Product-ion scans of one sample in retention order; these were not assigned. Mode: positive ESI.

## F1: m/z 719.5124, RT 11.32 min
n | ProductMz | Height
----- | ----- | -----
1 | 117.0977 | 96
2 | 409.2709 | 86
3 | 431.2834 | 94
4 | 438.2924 | 84
5 | 447.2966 | 100
6 | 460.3070 | 88
7 | 505.3380 | 88
8 | 563.3794 | 85
9 | 621.4238 | 84
10 | 679.4632 | 98

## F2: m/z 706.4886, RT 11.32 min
n | ProductMz | Height
----- | ----- | -----
1 | 389.2555 | 7
2 | 409.2701 | 8
3 | 438.2925 | 9
4 | 447.2967 | 8
5 | 467.3132 | 8
6 | 496.3345 | 7
7 | 505.3378 | 6
8 | 621.4216 | 6
9 | 679.4637 | 7
10 | 706.4896 | 100

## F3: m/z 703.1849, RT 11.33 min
n | ProductMz | Height
----- | ----- | -----
1 | 389.2545 | 75
2 | 409.2716 | 91
3 | 438.2919 | 100
4 | 447.2966 | 95
5 | 467.3138 | 86
6 | 496.3347 | 74
7 | 505.3388 | 75
8 | 563.3799 | 75
9 | 621.4213 | 74
10 | 679.4638 | 90

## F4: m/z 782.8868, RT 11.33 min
n | ProductMz | Height
----- | ----- | -----
1 | 117.0972 | 100
2 | 157.1282 | 54
3 | 175.1385 | 98
4 | 438.2916 | 52
5 | 439.2818 | 59
6 | 468.3058 | 61
7 | 497.3238 | 57
8 | 505.3366 | 58
9 | 555.3655 | 55
10 | 737.5081 | 62

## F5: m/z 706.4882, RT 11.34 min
n | ProductMz | Height
----- | ----- | -----
1 | 409.2713 | 7
2 | 438.2919 | 8
3 | 447.2961 | 7
4 | 467.3125 | 8
5 | 496.3336 | 7
6 | 505.3385 | 7
7 | 563.3793 | 6
8 | 621.4216 | 7
9 | 679.4638 | 8
10 | 706.4887 | 100

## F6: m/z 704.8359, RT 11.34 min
n | ProductMz | Height
----- | ----- | -----
1 | 389.2548 | 78
2 | 409.2713 | 79
3 | 438.2922 | 80
4 | 447.2956 | 92
5 | 467.3124 | 94
6 | 496.3350 | 75
7 | 505.3369 | 90
8 | 563.3795 | 88
9 | 621.4219 | 92
10 | 679.4633 | 100

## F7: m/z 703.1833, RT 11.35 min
n | ProductMz | Height
----- | ----- | -----
1 | 389.2557 | 79
2 | 409.2714 | 91
3 | 438.2924 | 100
4 | 447.2967 | 100
5 | 467.3131 | 92
6 | 496.3334 | 78
7 | 505.3373 | 88
8 | 563.3798 | 68
9 | 621.4204 | 86
10 | 679.4628 | 96

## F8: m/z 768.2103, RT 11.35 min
n | ProductMz | Height
----- | ----- | -----
1 | 117.0978 | 100
2 | 175.1385 | 90
3 | 446.2835 | 65
4 | 447.2952 | 65
5 | 475.3088 | 73
6 | 504.3319 | 83
7 | 621.4242 | 64
8 | 721.1671 | 69
9 | 764.8588 | 64
10 | 765.1893 | 95

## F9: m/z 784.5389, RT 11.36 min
n | ProductMz | Height
----- | ----- | -----
1 | 117.0966 | 5
2 | 157.1284 | 4
3 | 175.1386 | 4
4 | 409.2722 | 4
5 | 439.2839 | 6
6 | 447.2954 | 4
7 | 468.3047 | 4
8 | 497.3260 | 4
9 | 526.3428 | 4
10 | 784.5383 | 100

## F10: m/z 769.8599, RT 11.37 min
n | ProductMz | Height
----- | ----- | -----
1 | 117.0971 | 5
2 | 175.1374 | 4
3 | 417.2652 | 5
4 | 446.2871 | 4
5 | 447.2949 | 4
6 | 475.3096 | 5
7 | 504.3306 | 4
8 | 505.3337 | 4
9 | 679.4636 | 4
10 | 769.8596 | 100

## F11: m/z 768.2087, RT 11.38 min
n | ProductMz | Height
----- | ----- | -----
1 | 117.0975 | 100
2 | 157.1288 | 74
3 | 175.1376 | 77
4 | 446.2851 | 72
5 | 447.2928 | 74
6 | 467.3104 | 74
7 | 475.3062 | 74
8 | 533.3491 | 70
9 | 737.5025 | 75
10 | 765.1891 | 77

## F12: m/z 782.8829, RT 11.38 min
n | ProductMz | Height
----- | ----- | -----
1 | 99.0870 | 52
2 | 117.0971 | 100
3 | 175.1374 | 73
4 | 447.2950 | 56
5 | 468.3014 | 75
6 | 496.3286 | 58
7 | 497.3236 | 64
8 | 526.3467 | 73
9 | 563.3768 | 55
10 | 681.4408 | 55

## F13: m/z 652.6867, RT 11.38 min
n | ProductMz | Height
----- | ----- | -----
1 | 115.0826 | 3
2 | 133.0904 | 4
3 | 409.2674 | 3
4 | 447.2902 | 4
5 | 453.2951 | 3
6 | 461.2992 | 3
7 | 467.3108 | 5
8 | 511.3391 | 4
9 | 554.3688 | 3
10 | 652.6863 | 100

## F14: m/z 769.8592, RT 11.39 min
n | ProductMz | Height
----- | ----- | -----
1 | 117.0971 | 4
2 | 417.2648 | 4
3 | 438.2896 | 4
4 | 447.2932 | 5
5 | 475.3063 | 5
6 | 504.3270 | 5
7 | 505.3322 | 4
8 | 533.3496 | 4
9 | 679.4582 | 5
10 | 769.8595 | 100

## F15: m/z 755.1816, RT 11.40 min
n | ProductMz | Height
----- | ----- | -----
1 | 117.0973 | 5
2 | 409.2694 | 5
3 | 447.2944 | 5
4 | 453.2944 | 6
5 | 467.3100 | 5
6 | 482.3156 | 5
7 | 511.3334 | 6
8 | 706.1514 | 6
9 | 706.4846 | 8
10 | 755.1844 | 100

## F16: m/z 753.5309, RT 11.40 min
n | ProductMz | Height
----- | ----- | -----
1 | 117.0975 | 67
2 | 453.2939 | 46
3 | 482.3155 | 42
4 | 706.1522 | 68
5 | 706.4861 | 99
6 | 706.8223 | 52
7 | 737.4966 | 42
8 | 750.1778 | 66
9 | 750.5128 | 100
10 | 750.8457 | 74

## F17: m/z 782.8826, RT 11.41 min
n | ProductMz | Height
----- | ----- | -----
1 | 99.0866 | 55
2 | 117.0961 | 100
3 | 175.1375 | 99
4 | 410.2605 | 57
5 | 438.2882 | 64
6 | 467.3060 | 59
7 | 496.3285 | 59
8 | 497.3261 | 58
9 | 526.3437 | 58
10 | 555.3653 | 57

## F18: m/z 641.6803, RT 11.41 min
n | ProductMz | Height
----- | ----- | -----
1 | 380.2448 | 3
2 | 438.2894 | 3
3 | 460.3019 | 4
4 | 496.3348 | 4
5 | 504.3275 | 4
6 | 518.3377 | 4
7 | 526.3464 | 4
8 | 554.3745 | 4
9 | 554.8777 | 3
10 | 641.6801 | 100

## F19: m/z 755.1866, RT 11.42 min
n | ProductMz | Height
----- | ----- | -----
1 | 117.0972 | 5
2 | 409.2690 | 5
3 | 438.2901 | 5
4 | 453.2965 | 5
5 | 482.3166 | 6
6 | 511.3378 | 6
7 | 706.1512 | 6
8 | 706.4860 | 7
9 | 706.8209 | 5
10 | 755.1854 | 100

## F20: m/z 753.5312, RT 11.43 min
n | ProductMz | Height
----- | ----- | -----
1 | 117.0975 | 91
2 | 424.2775 | 61
3 | 438.2920 | 63
4 | 447.2943 | 62
5 | 467.3110 | 70
6 | 482.3158 | 64
7 | 679.4622 | 72
8 | 706.1530 | 87
9 | 706.4858 | 100
10 | 750.5150 | 87

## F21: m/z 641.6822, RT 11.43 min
n | ProductMz | Height
----- | ----- | -----
1 | 133.0910 | 4
2 | 438.2928 | 5
3 | 460.3018 | 3
4 | 467.3083 | 4
5 | 496.3250 | 4
6 | 505.3302 | 4
7 | 525.3519 | 5
8 | 563.3710 | 5
9 | 621.4090 | 4
10 | 641.6801 | 100

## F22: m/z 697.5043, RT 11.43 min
n | ProductMz | Height
----- | ----- | -----
1 | 117.0976 | 83
2 | 389.2521 | 91
3 | 409.2701 | 80
4 | 438.2916 | 82
5 | 447.2961 | 100
6 | 467.3110 | 88
7 | 496.3325 | 64
8 | 505.3349 | 80
9 | 563.3754 | 59
10 | 679.4614 | 66

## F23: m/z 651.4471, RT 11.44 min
n | ProductMz | Height
----- | ----- | -----
1 | 99.0882 | 49
2 | 117.0974 | 51
3 | 157.1275 | 62
4 | 409.2721 | 54
5 | 438.2905 | 58
6 | 467.3114 | 59
7 | 496.3326 | 51
8 | 614.3983 | 50
9 | 625.3817 | 48
10 | 648.4296 | 100

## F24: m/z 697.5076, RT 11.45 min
n | ProductMz | Height
----- | ----- | -----
1 | 117.0975 | 100
2 | 175.1382 | 79
3 | 380.2491 | 58
4 | 389.2545 | 78
5 | 409.2706 | 83
6 | 438.2914 | 76
7 | 447.2949 | 88
8 | 467.3135 | 79
9 | 496.3330 | 74
10 | 505.3368 | 90

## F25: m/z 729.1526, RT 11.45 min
n | ProductMz | Height
----- | ----- | -----
1 | 706.1530 | 97
2 | 706.4878 | 100
3 | 706.8217 | 64
4 | 707.1567 | 34
5 | 707.4907 | 16
6 | 707.8228 | 5
7 | 725.4980 | 21
8 | 725.8345 | 28
9 | 726.1693 | 20
10 | 726.5021 | 11

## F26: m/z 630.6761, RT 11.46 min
n | ProductMz | Height
----- | ----- | -----
1 | 226.9553 | 8
2 | 431.2774 | 4
3 | 438.2944 | 5
4 | 439.2850 | 4
5 | 460.8050 | 3
6 | 482.3172 | 4
7 | 489.3228 | 4
8 | 496.3354 | 6
9 | 628.7667 | 4
10 | 630.6760 | 100

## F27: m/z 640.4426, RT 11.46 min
n | ProductMz | Height
----- | ----- | -----
1 | 409.2715 | 69
2 | 438.2925 | 100
3 | 438.7899 | 69
4 | 447.2919 | 80
5 | 467.3154 | 85
6 | 496.3325 | 64
7 | 497.3319 | 70
8 | 505.3277 | 73
9 | 518.3455 | 73
10 | 525.3502 | 69

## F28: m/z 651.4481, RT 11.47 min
n | ProductMz | Height
----- | ----- | -----
1 | 175.1389 | 63
2 | 438.2894 | 67
3 | 467.3140 | 65
4 | 496.3328 | 63
5 | 496.8336 | 85
6 | 525.3564 | 69
7 | 525.8513 | 67
8 | 567.3406 | 64
9 | 648.4448 | 100
10 | 649.4379 | 61

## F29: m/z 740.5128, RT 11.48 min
n | ProductMz | Height
----- | ----- | -----
1 | 117.0971 | 5
2 | 431.2854 | 6
3 | 438.2902 | 6
4 | 447.2935 | 6
5 | 467.3121 | 7
6 | 720.8265 | 11
7 | 721.1617 | 12
8 | 721.5007 | 9
9 | 737.5021 | 7
10 | 740.5101 | 100

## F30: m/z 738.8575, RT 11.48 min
n | ProductMz | Height
----- | ----- | -----
1 | 117.0974 | 31
2 | 175.1377 | 25
3 | 431.2824 | 22
4 | 467.3120 | 23
5 | 720.8263 | 39
6 | 721.1618 | 34
7 | 735.5062 | 57
8 | 735.8386 | 100
9 | 736.1738 | 66
10 | 736.5013 | 40

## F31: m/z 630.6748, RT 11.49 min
n | ProductMz | Height
----- | ----- | -----
1 | 158.9697 | 5
2 | 226.9556 | 7
3 | 380.2477 | 3
4 | 431.2842 | 5
5 | 467.3121 | 3
6 | 496.3288 | 5
7 | 505.3336 | 3
8 | 519.3333 | 3
9 | 525.3555 | 3
10 | 630.6746 | 100

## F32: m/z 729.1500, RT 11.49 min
n | ProductMz | Height
----- | ----- | -----
1 | 706.1534 | 96
2 | 706.4868 | 100
3 | 706.8221 | 62
4 | 707.1552 | 38
5 | 707.4932 | 16
6 | 725.4995 | 53
7 | 725.8323 | 72
8 | 726.1694 | 54
9 | 726.5025 | 24
10 | 726.8386 | 10

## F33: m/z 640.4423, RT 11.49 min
n | ProductMz | Height
----- | ----- | -----
1 | 389.2446 | 77
2 | 402.2637 | 93
3 | 438.2902 | 76
4 | 447.2894 | 100
5 | 467.3134 | 90
6 | 496.3350 | 100
7 | 496.8295 | 81
8 | 505.3295 | 80
9 | 534.3412 | 83
10 | 621.4141 | 77

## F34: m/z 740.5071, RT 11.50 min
n | ProductMz | Height
----- | ----- | -----
1 | 117.0970 | 5
2 | 402.2600 | 5
3 | 409.2685 | 5
4 | 431.2817 | 6
5 | 447.2935 | 5
6 | 467.3103 | 6
7 | 489.3233 | 6
8 | 721.1598 | 7
9 | 737.4984 | 7
10 | 740.5078 | 100

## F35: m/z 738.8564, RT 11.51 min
n | ProductMz | Height
----- | ----- | -----
1 | 117.0972 | 54
2 | 175.1377 | 49
3 | 380.2486 | 47
4 | 438.2881 | 69
5 | 447.2911 | 51
6 | 460.3039 | 54
7 | 489.3224 | 54
8 | 735.4985 | 67
9 | 735.8353 | 100
10 | 736.4948 | 54

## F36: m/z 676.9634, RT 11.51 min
n | ProductMz | Height
----- | ----- | -----
1 | 117.0979 | 39
2 | 175.1371 | 54
3 | 381.2335 | 39
4 | 468.7997 | 41
5 | 548.3545 | 59
6 | 674.4504 | 90
7 | 674.6954 | 100
8 | 674.9515 | 98
9 | 675.2021 | 44
10 | 675.4476 | 62

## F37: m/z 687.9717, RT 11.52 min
n | ProductMz | Height
----- | ----- | -----
1 | 115.0808 | 47
2 | 117.0977 | 100
3 | 157.1289 | 49
4 | 389.2511 | 49
5 | 490.3123 | 46
6 | 562.3683 | 49
7 | 563.3820 | 48
8 | 667.4428 | 83
9 | 685.9543 | 73
10 | 686.4578 | 71

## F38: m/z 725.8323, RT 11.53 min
n | ProductMz | Height
----- | ----- | -----
1 | 438.2910 | 8
2 | 447.2950 | 8
3 | 467.3104 | 9
4 | 496.3328 | 7
5 | 679.4612 | 7
6 | 706.1518 | 32
7 | 706.4850 | 39
8 | 706.8223 | 23
9 | 707.1548 | 11
10 | 725.8332 | 100

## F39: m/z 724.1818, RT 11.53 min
n | ProductMz | Height
----- | ----- | -----
1 | 117.0967 | 10
2 | 438.2922 | 10
3 | 706.1518 | 28
4 | 706.4855 | 29
5 | 706.8199 | 14
6 | 720.8270 | 63
7 | 721.1609 | 100
8 | 721.4968 | 70
9 | 721.8307 | 36
10 | 722.1656 | 15

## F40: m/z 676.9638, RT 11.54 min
n | ProductMz | Height
----- | ----- | -----
1 | 177.1177 | 55
2 | 417.2639 | 56
3 | 468.3014 | 58
4 | 512.3303 | 71
5 | 533.3486 | 64
6 | 577.3748 | 52
7 | 674.4437 | 84
8 | 674.6989 | 100
9 | 674.9523 | 61
10 | 675.4521 | 83

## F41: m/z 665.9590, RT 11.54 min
n | ProductMz | Height
----- | ----- | -----
1 | 226.9552 | 48
2 | 417.2675 | 22
3 | 439.2796 | 23
4 | 446.2857 | 26
5 | 562.3656 | 23
6 | 663.4413 | 96
7 | 663.6938 | 100
8 | 663.9421 | 69
9 | 664.1938 | 43
10 | 664.4380 | 28

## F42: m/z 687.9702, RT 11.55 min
n | ProductMz | Height
----- | ----- | -----
1 | 117.0966 | 65
2 | 133.0915 | 72
3 | 175.1376 | 81
4 | 447.2928 | 74
5 | 490.3169 | 62
6 | 667.4415 | 88
7 | 667.6964 | 66
8 | 685.4570 | 64
9 | 686.1175 | 83
10 | 686.4508 | 100

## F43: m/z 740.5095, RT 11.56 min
n | ProductMz | Height
----- | ----- | -----
1 | 117.0976 | 5
2 | 389.2542 | 4
3 | 409.2711 | 4
4 | 431.2833 | 4
5 | 438.2923 | 5
6 | 460.3051 | 6
7 | 467.3092 | 5
8 | 489.3234 | 5
9 | 737.5001 | 5
10 | 740.5099 | 100

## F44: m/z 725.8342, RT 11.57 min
n | ProductMz | Height
----- | ----- | -----
1 | 409.2690 | 8
2 | 438.2910 | 8
3 | 447.2945 | 7
4 | 467.3123 | 9
5 | 496.3329 | 7
6 | 679.4624 | 6
7 | 706.1514 | 13
8 | 706.4869 | 15
9 | 706.8213 | 7
10 | 725.8349 | 100

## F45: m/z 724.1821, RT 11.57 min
n | ProductMz | Height
----- | ----- | -----
1 | 438.2901 | 33
2 | 447.2950 | 32
3 | 467.3120 | 33
4 | 505.3373 | 32
5 | 679.4603 | 34
6 | 706.1535 | 38
7 | 706.4872 | 38
8 | 720.8294 | 66
9 | 721.1631 | 100
10 | 721.4958 | 66

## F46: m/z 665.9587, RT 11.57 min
n | ProductMz | Height
----- | ----- | -----
1 | 117.0977 | 45
2 | 226.9558 | 72
3 | 432.2738 | 46
4 | 475.3111 | 37
5 | 497.3201 | 36
6 | 663.4411 | 93
7 | 663.6945 | 100
8 | 663.9481 | 62
9 | 664.1979 | 38
10 | 664.4452 | 40

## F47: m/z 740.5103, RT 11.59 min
n | ProductMz | Height
----- | ----- | -----
1 | 117.0975 | 5
2 | 431.2839 | 5
3 | 438.2910 | 4
4 | 447.2952 | 4
5 | 460.3031 | 5
6 | 467.3121 | 5
7 | 489.3236 | 5
8 | 496.3351 | 5
9 | 737.5034 | 5
10 | 740.5107 | 100

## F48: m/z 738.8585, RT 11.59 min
n | ProductMz | Height
----- | ----- | -----
1 | 117.0975 | 95
2 | 431.2823 | 81
3 | 438.2919 | 94
4 | 460.3033 | 100
5 | 467.3104 | 79
6 | 489.3257 | 82
7 | 525.3530 | 81
8 | 665.4437 | 82
9 | 679.4614 | 84
10 | 736.7449 | 77

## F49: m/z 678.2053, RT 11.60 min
n | ProductMz | Height
----- | ----- | -----
1 | 117.0981 | 5
2 | 233.1800 | 3
3 | 438.2927 | 4
4 | 467.3102 | 3
5 | 482.3237 | 4
6 | 505.3249 | 4
7 | 554.3724 | 3
8 | 665.4341 | 3
9 | 675.4471 | 3
10 | 678.2031 | 100

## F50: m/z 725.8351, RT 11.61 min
n | ProductMz | Height
----- | ----- | -----
1 | 389.2539 | 5
2 | 409.2704 | 7
3 | 438.2910 | 7
4 | 447.2946 | 7
5 | 467.3124 | 8
6 | 496.3316 | 7
7 | 505.3376 | 6
8 | 621.4199 | 6
9 | 679.4613 | 6
10 | 725.8348 | 100

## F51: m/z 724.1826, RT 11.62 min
n | ProductMz | Height
----- | ----- | -----
1 | 409.2704 | 68
2 | 438.2913 | 93
3 | 447.2954 | 91
4 | 467.3126 | 100
5 | 496.3328 | 75
6 | 505.3367 | 84
7 | 525.3536 | 66
8 | 563.3787 | 66
9 | 621.4209 | 80
10 | 679.4620 | 80

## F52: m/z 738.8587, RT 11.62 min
n | ProductMz | Height
----- | ----- | -----
1 | 117.0971 | 91
2 | 402.2614 | 89
3 | 431.2832 | 97
4 | 438.2922 | 100
5 | 447.2960 | 95
6 | 460.3056 | 92
7 | 467.3124 | 97
8 | 489.3261 | 94
9 | 723.4879 | 83
10 | 736.7410 | 91

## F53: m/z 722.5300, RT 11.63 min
n | ProductMz | Height
----- | ----- | -----
1 | 389.2535 | 62
2 | 409.2708 | 76
3 | 438.2910 | 100
4 | 447.2949 | 81
5 | 467.3112 | 85
6 | 496.3330 | 80
7 | 505.3360 | 68
8 | 525.3538 | 82
9 | 621.4209 | 68
10 | 679.4621 | 75

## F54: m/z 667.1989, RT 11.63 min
n | ProductMz | Height
----- | ----- | -----
1 | 117.0976 | 3
2 | 133.0921 | 3
3 | 226.9547 | 4
4 | 424.2765 | 3
5 | 431.2819 | 3
6 | 447.2917 | 3
7 | 489.3238 | 4
8 | 504.3292 | 4
9 | 621.4226 | 4
10 | 667.1989 | 100

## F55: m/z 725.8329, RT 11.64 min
n | ProductMz | Height
----- | ----- | -----
1 | 389.2523 | 5
2 | 409.2690 | 7
3 | 438.2902 | 8
4 | 447.2945 | 7
5 | 467.3110 | 9
6 | 496.3308 | 7
7 | 525.3525 | 6
8 | 621.4191 | 6
9 | 679.4606 | 7
10 | 725.8330 | 100

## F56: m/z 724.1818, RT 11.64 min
n | ProductMz | Height
----- | ----- | -----
1 | 389.2534 | 69
2 | 409.2697 | 86
3 | 438.2903 | 96
4 | 447.2943 | 82
5 | 467.3115 | 100
6 | 496.3312 | 83
7 | 505.3356 | 79
8 | 563.3784 | 70
9 | 621.4196 | 77
10 | 679.4593 | 89

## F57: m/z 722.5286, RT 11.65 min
n | ProductMz | Height
----- | ----- | -----
1 | 389.2520 | 67
2 | 409.2686 | 71
3 | 438.2897 | 100
4 | 447.2940 | 82
5 | 467.3112 | 92
6 | 496.3315 | 85
7 | 505.3350 | 75
8 | 525.3526 | 68
9 | 621.4200 | 63
10 | 679.4595 | 83

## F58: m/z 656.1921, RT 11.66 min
n | ProductMz | Height
----- | ----- | -----
1 | 117.0965 | 3
2 | 395.2513 | 3
3 | 424.2755 | 4
4 | 460.3045 | 4
5 | 505.3247 | 3
6 | 511.3399 | 4
7 | 519.3358 | 4
8 | 562.3707 | 4
9 | 653.1816 | 4
10 | 656.1896 | 100

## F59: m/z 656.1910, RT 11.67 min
n | ProductMz | Height
----- | ----- | -----
1 | 117.0959 | 3
2 | 424.2724 | 4
3 | 432.2714 | 3
4 | 447.2839 | 3
5 | 504.3291 | 4
6 | 526.3399 | 3
7 | 540.3537 | 3
8 | 583.3978 | 3
9 | 652.9349 | 3
10 | 656.1902 | 100

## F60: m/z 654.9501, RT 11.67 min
n | ProductMz | Height
----- | ----- | -----
1 | 117.0978 | 67
2 | 226.9555 | 53
3 | 447.2893 | 61
4 | 453.2951 | 60
5 | 562.3732 | 60
6 | 576.3846 | 50
7 | 652.1080 | 57
8 | 652.4348 | 100
9 | 652.6824 | 73
10 | 652.9382 | 87

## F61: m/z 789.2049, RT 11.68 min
n | ProductMz | Height
----- | ----- | -----
1 | 117.0970 | 4
2 | 446.2887 | 5
3 | 447.2894 | 3
4 | 475.3094 | 5
5 | 496.3319 | 4
6 | 533.3508 | 4
7 | 562.3721 | 4
8 | 591.3935 | 3
9 | 740.1756 | 4
10 | 789.2064 | 100

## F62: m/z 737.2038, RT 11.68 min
n | ProductMz | Height
----- | ----- | -----
1 | 117.0964 | 79
2 | 389.2539 | 70
3 | 402.2620 | 79
4 | 409.2670 | 71
5 | 431.2823 | 100
6 | 438.2895 | 86
7 | 447.2927 | 76
8 | 460.3039 | 85
9 | 467.3105 | 87
10 | 518.3448 | 70

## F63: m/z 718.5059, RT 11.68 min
n | ProductMz | Height
----- | ----- | -----
1 | 117.0968 | 77
2 | 389.2516 | 75
3 | 409.2693 | 68
4 | 438.2898 | 77
5 | 447.2938 | 100
6 | 467.3107 | 78
7 | 496.3315 | 68
8 | 505.3344 | 80
9 | 621.4175 | 70
10 | 679.4609 | 77

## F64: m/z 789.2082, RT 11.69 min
n | ProductMz | Height
----- | ----- | -----
1 | 99.0869 | 4
2 | 117.0971 | 5
3 | 417.2669 | 3
4 | 438.2907 | 4
5 | 446.2884 | 4
6 | 467.3102 | 4
7 | 475.3112 | 4
8 | 504.3279 | 4
9 | 505.3357 | 4
10 | 789.2086 | 100

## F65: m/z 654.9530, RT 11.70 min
n | ProductMz | Height
----- | ----- | -----
1 | 117.0974 | 71
2 | 389.2433 | 76
3 | 467.3076 | 85
4 | 489.3234 | 67
5 | 496.3266 | 81
6 | 505.3212 | 72
7 | 525.3560 | 100
8 | 584.3920 | 73
9 | 652.4456 | 76
10 | 652.6897 | 99

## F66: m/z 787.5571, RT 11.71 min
n | ProductMz | Height
----- | ----- | -----
1 | 117.0978 | 100
2 | 175.1380 | 67
3 | 409.2689 | 89
4 | 417.2675 | 75
5 | 438.2888 | 75
6 | 447.2972 | 69
7 | 467.3089 | 71
8 | 475.3079 | 69
9 | 504.3289 | 76
10 | 533.3534 | 66

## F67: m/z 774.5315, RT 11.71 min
n | ProductMz | Height
----- | ----- | -----
1 | 117.0972 | 4
2 | 438.2891 | 5
3 | 453.2950 | 5
4 | 467.3095 | 4
5 | 482.3163 | 5
6 | 511.3381 | 5
7 | 725.4991 | 12
8 | 725.8344 | 10
9 | 726.1702 | 8
10 | 774.5326 | 100

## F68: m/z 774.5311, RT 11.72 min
n | ProductMz | Height
----- | ----- | -----
1 | 424.2748 | 4
2 | 438.2903 | 4
3 | 453.2920 | 4
4 | 467.3103 | 5
5 | 482.3165 | 4
6 | 511.3383 | 5
7 | 725.5011 | 9
8 | 725.8306 | 9
9 | 726.1694 | 7
10 | 774.5319 | 100

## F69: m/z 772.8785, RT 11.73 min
n | ProductMz | Height
----- | ----- | -----
1 | 117.0973 | 41
2 | 175.1379 | 45
3 | 409.2697 | 35
4 | 453.2982 | 39
5 | 482.3184 | 42
6 | 725.4954 | 70
7 | 725.8333 | 100
8 | 726.1664 | 53
9 | 737.5021 | 36
10 | 769.8616 | 47

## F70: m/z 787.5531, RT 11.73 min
n | ProductMz | Height
----- | ----- | -----
1 | 117.0975 | 100
2 | 175.1379 | 74
3 | 405.2509 | 59
4 | 446.2865 | 70
5 | 467.3103 | 67
6 | 496.3332 | 65
7 | 504.3313 | 68
8 | 621.4193 | 58
9 | 679.4568 | 66
10 | 737.5030 | 85

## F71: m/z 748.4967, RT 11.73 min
n | ProductMz | Height
----- | ----- | -----
1 | 725.4979 | 86
2 | 725.8335 | 100
3 | 726.1672 | 68
4 | 726.5014 | 40
5 | 726.8375 | 16
6 | 727.1704 | 5
7 | 744.8411 | 21
8 | 745.1794 | 20
9 | 745.5117 | 14
10 | 745.8456 | 7

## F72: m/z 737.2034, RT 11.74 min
n | ProductMz | Height
----- | ----- | -----
1 | 380.2480 | 76
2 | 402.2619 | 81
3 | 409.2711 | 100
4 | 431.2816 | 82
5 | 438.2911 | 86
6 | 447.2940 | 74
7 | 460.2992 | 84
8 | 467.3096 | 77
9 | 489.3206 | 92
10 | 525.3502 | 74

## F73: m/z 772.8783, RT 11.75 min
n | ProductMz | Height
----- | ----- | -----
1 | 117.0966 | 80
2 | 175.1375 | 55
3 | 409.2690 | 57
4 | 424.2738 | 56
5 | 438.2890 | 60
6 | 482.3176 | 63
7 | 511.3348 | 58
8 | 725.4988 | 98
9 | 725.8321 | 100
10 | 726.1641 | 83

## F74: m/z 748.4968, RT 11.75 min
n | ProductMz | Height
----- | ----- | -----
1 | 725.4969 | 89
2 | 725.8335 | 100
3 | 726.1677 | 67
4 | 726.5023 | 34
5 | 726.8328 | 10
6 | 744.8413 | 20
7 | 745.1774 | 28
8 | 745.5115 | 22
9 | 745.8469 | 11
10 | 746.1776 | 4

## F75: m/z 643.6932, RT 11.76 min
n | ProductMz | Height
----- | ----- | -----
1 | 438.2890 | 33
2 | 446.2877 | 31
3 | 467.3102 | 38
4 | 489.3215 | 30
5 | 496.3313 | 40
6 | 640.4116 | 100
7 | 640.9108 | 94
8 | 641.4178 | 64
9 | 641.6747 | 31
10 | 641.9349 | 31

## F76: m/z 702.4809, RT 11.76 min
n | ProductMz | Height
----- | ----- | -----
1 | 175.1372 | 62
2 | 226.9551 | 73
3 | 409.2715 | 48
4 | 621.4108 | 45
5 | 698.9566 | 45
6 | 699.4620 | 54
7 | 699.9624 | 100
8 | 700.2202 | 65
9 | 700.4670 | 82
10 | 700.7158 | 46

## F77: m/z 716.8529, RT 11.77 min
n | ProductMz | Height
----- | ----- | -----
1 | 117.0969 | 35
2 | 409.2704 | 39
3 | 438.2894 | 46
4 | 447.2932 | 36
5 | 467.3116 | 40
6 | 505.3335 | 34
7 | 714.4767 | 68
8 | 714.7280 | 100
9 | 714.9782 | 94
10 | 715.2268 | 54

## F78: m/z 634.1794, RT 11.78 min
n | ProductMz | Height
----- | ----- | -----
1 | 90.9822 | 4
2 | 158.9687 | 9
3 | 226.9561 | 25
4 | 424.2745 | 3
5 | 446.2916 | 4
6 | 496.3267 | 4
7 | 630.9331 | 4
8 | 631.4068 | 10
9 | 632.4267 | 4
10 | 634.1802 | 100

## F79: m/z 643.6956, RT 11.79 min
n | ProductMz | Height
----- | ----- | -----
1 | 117.0958 | 34
2 | 409.2693 | 43
3 | 431.2819 | 40
4 | 460.3057 | 38
5 | 525.8535 | 34
6 | 554.3741 | 36
7 | 640.4120 | 78
8 | 640.9147 | 100
9 | 641.4184 | 67
10 | 641.9315 | 47

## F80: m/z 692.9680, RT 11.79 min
n | ProductMz | Height
----- | ----- | -----
1 | 226.9559 | 8
2 | 410.2638 | 9
3 | 417.2672 | 11
4 | 475.3115 | 8
5 | 613.4114 | 8
6 | 678.4532 | 8
7 | 689.2018 | 11
8 | 689.4594 | 18
9 | 691.4619 | 8
10 | 692.9673 | 100

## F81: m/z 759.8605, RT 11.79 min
n | ProductMz | Height
----- | ----- | -----
1 | 117.0977 | 5
2 | 175.1383 | 4
3 | 431.2823 | 6
4 | 438.2937 | 5
5 | 489.3254 | 6
6 | 679.4609 | 5
7 | 740.1710 | 8
8 | 740.5099 | 8
9 | 740.8475 | 7
10 | 759.8588 | 100

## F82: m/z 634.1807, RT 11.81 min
n | ProductMz | Height
----- | ----- | -----
1 | 158.9708 | 6
2 | 226.9571 | 15
3 | 438.2869 | 3
4 | 467.3144 | 3
5 | 496.3304 | 4
6 | 511.3460 | 3
7 | 630.9263 | 3
8 | 631.4064 | 7
9 | 632.4148 | 4
10 | 634.1797 | 100

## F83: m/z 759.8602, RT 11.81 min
n | ProductMz | Height
----- | ----- | -----
1 | 175.1382 | 5
2 | 380.2505 | 5
3 | 409.2703 | 5
4 | 431.2816 | 6
5 | 438.2931 | 6
6 | 460.3055 | 6
7 | 467.3152 | 7
8 | 489.3221 | 6
9 | 740.5127 | 6
10 | 759.8596 | 100

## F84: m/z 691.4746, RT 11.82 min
n | ProductMz | Height
----- | ----- | -----
1 | 133.0918 | 36
2 | 175.1371 | 30
3 | 226.9571 | 30
4 | 446.2894 | 33
5 | 483.3110 | 31
6 | 584.3854 | 30
7 | 688.9607 | 57
8 | 689.2131 | 96
9 | 689.4633 | 100
10 | 689.7149 | 46

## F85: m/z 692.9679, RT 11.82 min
n | ProductMz | Height
----- | ----- | -----
1 | 117.0972 | 6
2 | 175.1379 | 6
3 | 432.2734 | 7
4 | 475.3092 | 6
5 | 482.3121 | 5
6 | 533.3570 | 5
7 | 681.4524 | 6
8 | 689.4707 | 9
9 | 690.4696 | 6
10 | 692.9676 | 100

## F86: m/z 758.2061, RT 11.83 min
n | ProductMz | Height
----- | ----- | -----
1 | 117.0975 | 79
2 | 431.2826 | 80
3 | 438.2917 | 87
4 | 447.2957 | 89
5 | 460.3040 | 84
6 | 467.3112 | 76
7 | 518.3484 | 76
8 | 737.5028 | 69
9 | 754.8549 | 73
10 | 755.1873 | 100

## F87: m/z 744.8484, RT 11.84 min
n | ProductMz | Height
----- | ----- | -----
1 | 438.2924 | 11
2 | 447.2964 | 10
3 | 467.3127 | 10
4 | 725.5008 | 42
5 | 725.8357 | 46
6 | 726.1723 | 27
7 | 726.5058 | 13
8 | 741.1791 | 19
9 | 741.5146 | 9
10 | 744.8478 | 100

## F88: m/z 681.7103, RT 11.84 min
n | ProductMz | Height
----- | ----- | -----
1 | 157.1290 | 5
2 | 439.2810 | 5
3 | 446.2856 | 6
4 | 497.3214 | 5
5 | 678.2074 | 15
6 | 678.4575 | 20
7 | 678.7074 | 12
8 | 678.9572 | 5
9 | 679.4545 | 6
10 | 681.7118 | 100

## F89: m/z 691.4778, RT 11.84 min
n | ProductMz | Height
----- | ----- | -----
1 | 99.0891 | 36
2 | 117.0972 | 63
3 | 175.1372 | 55
4 | 496.3337 | 38
5 | 613.4091 | 47
6 | 671.4587 | 38
7 | 688.9587 | 54
8 | 689.2131 | 100
9 | 689.4518 | 96
10 | 689.9612 | 37

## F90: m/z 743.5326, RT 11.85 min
n | ProductMz | Height
----- | ----- | -----
1 | 438.2926 | 13
2 | 447.3010 | 12
3 | 725.5023 | 33
4 | 725.8340 | 30
5 | 726.1715 | 18
6 | 740.1801 | 60
7 | 740.5133 | 100
8 | 740.8483 | 59
9 | 741.1819 | 32
10 | 741.5143 | 16

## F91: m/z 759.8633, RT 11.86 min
n | ProductMz | Height
----- | ----- | -----
1 | 117.0981 | 4
2 | 409.2712 | 4
3 | 431.2829 | 5
4 | 447.2954 | 4
5 | 467.3136 | 5
6 | 489.3275 | 4
7 | 496.3334 | 4
8 | 518.3497 | 4
9 | 723.4897 | 4
10 | 759.8622 | 100

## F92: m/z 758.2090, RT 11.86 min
n | ProductMz | Height
----- | ----- | -----
1 | 117.0976 | 93
2 | 431.2849 | 96
3 | 438.2963 | 100
4 | 447.2965 | 88
5 | 460.3042 | 79
6 | 467.3164 | 84
7 | 489.3277 | 95
8 | 518.3472 | 82
9 | 723.4913 | 82
10 | 737.5063 | 78

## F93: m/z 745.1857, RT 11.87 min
n | ProductMz | Height
----- | ----- | -----
1 | 409.2733 | 7
2 | 438.2939 | 9
3 | 447.2986 | 7
4 | 467.3142 | 9
5 | 496.3334 | 8
6 | 725.5027 | 16
7 | 725.8386 | 19
8 | 726.1751 | 12
9 | 737.5073 | 7
10 | 745.1858 | 100

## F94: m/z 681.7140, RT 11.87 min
n | ProductMz | Height
----- | ----- | -----
1 | 439.2885 | 5
2 | 482.3202 | 5
3 | 497.3254 | 4
4 | 504.3307 | 4
5 | 511.3405 | 4
6 | 678.2075 | 9
7 | 678.4586 | 8
8 | 678.7090 | 4
9 | 679.4559 | 4
10 | 681.7135 | 100

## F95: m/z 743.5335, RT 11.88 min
n | ProductMz | Height
----- | ----- | -----
1 | 438.2947 | 29
2 | 467.3136 | 25
3 | 679.4679 | 25
4 | 725.5029 | 40
5 | 725.8376 | 43
6 | 737.5085 | 24
7 | 740.1780 | 58
8 | 740.5130 | 100
9 | 740.8495 | 54
10 | 741.1821 | 25

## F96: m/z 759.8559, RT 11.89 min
n | ProductMz | Height
----- | ----- | -----
1 | 117.0973 | 5
2 | 402.2624 | 4
3 | 409.2679 | 4
4 | 431.2832 | 4
5 | 438.2897 | 4
6 | 447.2957 | 4
7 | 460.3036 | 5
8 | 467.3125 | 5
9 | 489.3237 | 5
10 | 759.8560 | 100

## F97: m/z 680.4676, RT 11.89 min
n | ProductMz | Height
----- | ----- | -----
1 | 175.1392 | 19
2 | 446.2868 | 21
3 | 526.3458 | 23
4 | 577.3841 | 26
5 | 677.4079 | 100
6 | 677.9472 | 39
7 | 678.2079 | 63
8 | 678.4153 | 35
9 | 678.4498 | 40
10 | 678.7037 | 23

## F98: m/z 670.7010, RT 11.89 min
n | ProductMz | Height
----- | ----- | -----
1 | 475.3031 | 5
2 | 533.3561 | 4
3 | 540.3586 | 5
4 | 656.4388 | 6
5 | 667.1982 | 20
6 | 667.4525 | 20
7 | 667.7021 | 15
8 | 667.9490 | 6
9 | 668.4528 | 4
10 | 670.7007 | 100

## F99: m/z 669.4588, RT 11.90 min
n | ProductMz | Height
----- | ----- | -----
1 | 158.9699 | 25
2 | 226.9563 | 36
3 | 439.2741 | 14
4 | 453.2896 | 14
5 | 666.9443 | 57
6 | 667.1940 | 100
7 | 667.4491 | 94
8 | 667.7000 | 58
9 | 667.7917 | 18
10 | 667.9489 | 23

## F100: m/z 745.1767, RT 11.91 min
n | ProductMz | Height
----- | ----- | -----
1 | 409.2663 | 7
2 | 438.2878 | 9
3 | 447.2927 | 6
4 | 467.3087 | 9
5 | 496.3300 | 7
6 | 525.3498 | 6
7 | 725.4924 | 5
8 | 725.8292 | 6
9 | 737.5005 | 7
10 | 745.1773 | 100

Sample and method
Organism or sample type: Mus musculus
Instrument: impact
Health: Chagas disease (infected)
Latitude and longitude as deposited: 32.84 N, 117.26 W
Method: LC-MS C18 positive ESI, maXis Impact
Material: feces
Extract: 50% methanol
Infection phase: post
Treatment: Trypanosoma cruzi infection (CL+Luc)
Time: day 3 post-infection
Tags: Chagas, fecal, Trypanosoma cruzi
